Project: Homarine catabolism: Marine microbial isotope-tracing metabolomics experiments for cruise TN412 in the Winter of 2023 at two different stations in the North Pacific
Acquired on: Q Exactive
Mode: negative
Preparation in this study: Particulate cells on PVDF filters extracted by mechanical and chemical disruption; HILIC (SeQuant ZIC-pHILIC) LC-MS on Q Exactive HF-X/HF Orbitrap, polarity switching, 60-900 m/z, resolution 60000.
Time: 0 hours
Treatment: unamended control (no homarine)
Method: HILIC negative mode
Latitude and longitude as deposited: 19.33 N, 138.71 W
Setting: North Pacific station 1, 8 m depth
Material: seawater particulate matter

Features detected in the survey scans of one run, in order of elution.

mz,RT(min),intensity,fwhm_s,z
98.035,0.08,5.5e5,4,-
112.039,0.08,5.4e5,5,-
84.019,0.08,5.3e5,5,-
154.062,0.08,4.2e5,6,-
87.008,0.08,4.1e5,4,-
158.035,0.08,3.7e5,7,-
165.041,0.08,3.6e5,5,-
100.039,0.08,3.5e5,4,-
124.015,0.08,3.1e5,4,-
172.051,0.08,2.4e5,5,-
68.997,0.08,7.3e4,5,-
71.013,0.10,3.4e5,5,-
158.008,0.10,3.1e5,5,-
76.969,0.10,2.8e5,4,-
146.024,0.10,1.1e5,4,-
115.003,0.10,9.3e4,13,-
137.940,0.13,3.0e5,8,-
166.957,0.13,1.9e5,10,-
184.967,0.13,5.5e4,15,-
255.233,0.14,5.6e5,406,1
138.941,0.14,4.5e5,9,-
244.906,0.14,3.4e5,7,-
188.939,0.14,3.3e5,13,-
182.931,0.14,2.7e5,10,-
160.949,0.14,2.7e5,11,-
72.969,0.14,2.4e5,8,-
326.852,0.14,1.4e5,14,-
178.933,0.14,1.4e5,9,-
350.870,0.14,6.2e4,36,-
227.126,0.14,6.0e4,8,-
283.265,0.16,4.3e5,403,-
220.887,0.16,4.0e5,9,-
93.008,0.16,3.7e5,39,-
162.959,0.16,3.3e5,10,-
260.880,0.16,2.0e5,10,-
228.932,0.16,1.6e5,16,-
117.045,0.16,1.4e5,20,-
119.043,0.16,8.9e4,22,-
336.328,0.16,8.6e4,39,-
198.905,0.16,8.1e4,15,-
236.861,0.16,5.9e4,7,-
123.067,0.17,1.8e5,14,-
122.071,0.17,1.6e5,72,-
187.073,0.17,1.5e5,16,-
127.050,0.17,1.2e5,21,-
223.073,0.17,9.4e4,6,-
144.975,0.17,9.3e4,21,-
110.071,0.17,9.1e4,18,-
187.098,0.17,7.7e4,25,-
175.098,0.17,6.2e4,6,-
226.110,0.17,6.2e4,14,-
222.885,0.17,5.6e4,7,-
95.985,0.19,2.2e5,25,-
139.975,0.19,2.0e5,37,-
61.115,0.19,1.8e5,12,-
176.057,0.19,1.0e5,6,-
80.024,0.19,5.4e4,13,-
144.056,0.21,4.4e5,14,-
119.060,0.21,3.5e5,16,-
149.071,0.21,7.6e4,12,-
182.047,0.21,7.1e4,19,-
342.826,0.21,7.1e4,15,-
240.100,0.21,5.9e4,18,-
92.013,0.21,5.8e4,10,-
181.051,0.21,5.5e4,4,-
112.059,0.22,6.1e4,9,-
382.818,0.22,5.6e4,15,-
137.082,0.22,5.4e4,8,-
156.056,0.24,2.5e5,17,-
61.017,0.24,1.3e5,23,-
107.060,0.24,6.2e4,25,-
266.116,0.24,6.1e4,12,-
174.086,0.24,5.3e4,7,-
61.017,0.25,3.7e5,11,-
169.051,0.25,1.4e5,27,-
97.051,0.25,5.3e4,7,-
267.100,0.25,5.2e4,8,-
80.011,0.27,1.6e5,43,-
121.059,0.27,1.1e5,15,-
114.935,0.27,7.9e4,14,-
129.045,0.27,7.9e4,14,-
61.004,0.27,6.9e4,9,-
264.101,0.27,6.0e4,16,-
214.109,0.27,6.0e4,13,-
188.082,0.27,5.8e4,17,-
126.030,0.27,4.7e4,5,-
195.067,0.27,4.5e4,8,-
366.844,0.29,6.8e4,37,-
206.046,0.29,6.3e4,31,-
68.024,0.29,5.5e4,54,-
96.056,0.30,5.6e5,64,-
108.039,0.30,1.8e5,42,-
84.027,0.30,1.7e5,12,-
112.051,0.30,1.1e5,19,-
64.018,0.30,8.5e4,35,-
141.066,0.30,7.7e4,13,-
64.005,0.30,7.1e4,12,-
128.034,0.30,6.0e4,36,-
126.066,0.30,5.5e4,10,-
205.109,0.30,4.6e4,6,-
107.024,0.32,5.2e5,76,-
79.029,0.32,1.9e5,15,-
100.945,0.32,1.7e5,17,-
160.087,0.32,6.9e4,44,-
93.019,0.32,6.7e4,21,-
215.068,0.32,6.5e4,15,-
110.037,0.32,6.2e4,6,-
199.098,0.32,6.0e4,6,-
170.072,0.33,7.1e4,20,-
145.983,0.33,4.6e4,11,-
114.934,0.35,5.3e4,21,-
432.816,0.40,6.2e4,8,-
89.023,0.41,5.0e4,27,-
168.077,0.41,4.7e4,12,-
64.005,0.44,6.3e4,10,-
186.067,0.44,4.8e4,8,-
92.013,0.46,6.2e4,31,-
175.098,0.46,6.0e4,33,-
97.051,0.46,4.7e4,7,-
135.019,0.48,5.9e4,32,-
61.001,0.51,3.7e5,6,-
140.965,0.51,5.6e4,41,-
473.283,0.51,4.8e4,12,-
190.062,0.51,4.7e4,9,-
240.089,0.52,5.0e4,14,-
117.020,0.54,1.0e5,23,-
123.030,0.54,5.7e4,36,-
218.068,0.55,5.3e4,22,-
219.088,0.55,4.9e4,10,-
293.176,0.60,5.9e4,8,-
238.128,0.60,4.5e4,8,-
135.970,0.62,6.6e4,38,-
222.078,0.62,5.1e4,11,-
162.030,0.62,4.8e4,22,-
83.032,0.62,4.7e4,19,-
96.019,0.63,6.4e4,26,-
148.062,0.65,1.8e5,29,-
134.059,0.65,1.5e5,15,-
251.105,0.65,8.2e4,11,-
170.047,0.66,7.5e4,42,-
163.070,0.66,5.7e4,18,-
93.020,0.66,5.6e4,9,-
105.032,0.66,5.5e4,10,-
195.067,0.66,5.3e4,6,-
214.081,0.68,1.1e5,27,-
148.087,0.68,4.9e4,10,-
117.020,0.69,1.2e5,17,-
61.998,0.69,1.0e5,88,-
115.014,0.69,5.1e4,32,-
240.100,0.69,5.0e4,17,-
184.007,0.71,6.3e4,20,-
143.082,0.71,5.2e4,8,-
61.003,0.73,1.4e5,8,-
231.100,0.73,6.1e4,28,-
114.935,0.73,5.2e4,39,-
199.170,0.73,4.9e4,12,-
121.028,0.74,6.6e4,44,-
107.060,0.76,7.0e4,25,-
186.067,0.76,4.7e4,27,-
146.965,0.77,5.0e4,34,-
145.059,0.77,4.5e4,35,-
61.036,0.79,7.8e4,53,-
63.999,0.79,7.1e4,60,-
253.121,0.79,4.7e4,19,-
266.116,0.80,7.0e4,25,-
126.030,0.80,6.0e4,13,-
92.026,0.82,5.5e4,13,-
284.268,0.83,1.0e5,131,-
115.014,0.83,5.9e4,7,-
473.283,0.83,4.5e4,7,-
61.027,0.85,7.6e4,52,-
214.109,0.91,5.6e4,35,-
93.019,0.91,4.8e4,18,-
147.075,0.91,4.7e4,7,-
218.068,0.94,4.9e4,8,-
176.065,0.96,5.3e4,8,-
170.996,0.96,5.0e4,22,-
293.176,0.97,4.9e4,10,-
64.018,0.99,5.3e4,21,-
232.084,1.00,6.0e4,42,-
83.032,1.00,5.5e4,12,-
238.128,1.00,5.1e4,7,-
110.037,1.02,4.5e4,8,-
178.081,1.04,4.8e4,8,-
61.017,1.05,1.5e5,7,-
61.027,1.08,7.0e4,28,-
215.010,1.08,5.1e4,16,-
82.953,1.10,5.2e5,21,-
188.082,1.10,5.2e4,8,-
101.035,1.10,5.0e4,14,-
219.088,1.15,5.7e4,11,-
206.046,1.15,4.8e4,31,-
95.060,1.16,1.6e5,24,-
232.084,1.16,5.7e4,25,-
226.110,1.18,6.0e4,19,-
218.068,1.18,5.2e4,7,-
249.977,1.19,4.2e5,95,-
249.970,1.19,1.4e5,58,-
199.098,1.19,5.0e4,19,-
267.100,1.19,4.9e4,9,-
